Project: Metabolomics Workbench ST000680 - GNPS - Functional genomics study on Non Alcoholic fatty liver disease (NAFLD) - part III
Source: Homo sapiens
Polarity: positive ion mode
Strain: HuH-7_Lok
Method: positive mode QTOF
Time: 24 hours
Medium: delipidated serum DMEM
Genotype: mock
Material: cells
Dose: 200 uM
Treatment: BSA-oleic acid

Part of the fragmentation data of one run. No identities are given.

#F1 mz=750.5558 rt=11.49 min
88.1125   75, 135.1160   9, 189.1626   17, 233.2259   14, 243.2040   9, 257.2197   13, 273.2503   15, 301.2795   12, 363.3222   25, 367.3370   10, 369.3524   414, 370.3591   69, 371.3615   51, 715.6610   9, 733.6858   113, 748.1368   11, 750.5529   999

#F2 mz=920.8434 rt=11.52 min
367.3354   33, 369.3519   41, 621.5602   999, 623.5718   184, 647.5763   41, 649.5902   354, 920.8440   878

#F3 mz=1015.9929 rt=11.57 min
265.2525   23, 576.5070   28, 602.5212   27, 603.5339   506, 604.5376   626, 629.5496   55, 630.5539   84, 631.5652   33, 632.5692   52, 687.6280   33, 688.6328   71, 689.6444   80, 690.6478   157, 714.6456   26, 715.6590   628, 716.6618   999, 718.6784   50, 742.6783   48, 744.6950   62, 980.9078   27, 998.9207   222, 1012.6964   42

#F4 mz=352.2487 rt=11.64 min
74.0978   999, 88.1111   30, 279.0915   36, 281.1108   20, 335.2986   22, 352.2452   517

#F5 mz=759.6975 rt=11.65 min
135.1175   8, 184.0736   136, 185.0780   17, 215.1810   9, 227.1837   11, 241.1948   6, 247.2469   9, 257.2342   6, 259.2398   10, 287.2764   14, 301.2861   9, 325.2821   6, 365.3164   10, 367.3351   97, 369.3538   91, 391.3519   19, 471.4241   18, 579.5234   13, 593.5395   6, 605.5256   7, 619.5649   6, 759.6990   999

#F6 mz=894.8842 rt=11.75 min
369.3459   43, 523.4593   35, 549.5021   26, 551.5019   78, 579.5321   62, 593.5863   40, 595.5464   31, 607.5462   21, 607.5799   38, 612.6081   21, 621.5508   40, 621.6149   999, 649.5663   26, 649.6414   57, 649.6652   26, 829.6493   27, 877.7110   49, 877.8376   68, 877.8762   30, 894.8719   639

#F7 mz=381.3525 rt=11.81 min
60.0840   31, 102.1283   999, 103.1314   385, 133.1010   24, 150.0270   24, 189.1583   24, 299.2738   63, 311.2743   46, 381.3507   383

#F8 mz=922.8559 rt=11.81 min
367.3359   40, 621.5610   51, 623.5749   999, 649.5911   449, 651.6019   34, 922.8578   712

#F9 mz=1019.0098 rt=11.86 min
603.5331   236, 604.5375   562, 605.5406   459, 632.5680   22, 633.5710   20, 690.6456   27, 691.6495   35, 717.6736   263, 718.6772   843, 719.6799   999, 745.7002   22, 747.7084   21, 1001.9379   77, 1015.7034   27

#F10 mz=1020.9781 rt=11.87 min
603.5325   8, 604.5370   36, 605.5393   70, 606.5441   65, 607.5449   32, 717.6807   9, 718.6765   38, 719.6727   124, 720.6829   156, 721.6849   119, 1020.9634   999

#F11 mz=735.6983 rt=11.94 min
149.1308   7, 161.1297   7, 175.1467   8, 184.0724   81, 185.0760   16, 203.1794   6, 219.2108   8, 243.2108   7, 247.2349   8, 287.2705   21, 301.2845   10, 349.3438   10, 367.3535   19, 369.3514   250, 447.4200   78, 459.4201   15, 527.4763   9, 581.5331   7, 595.5404   8, 609.5397   6, 623.5755   16, 735.6979   999

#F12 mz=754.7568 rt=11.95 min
369.3500   507, 370.3551   999, 371.3571   537
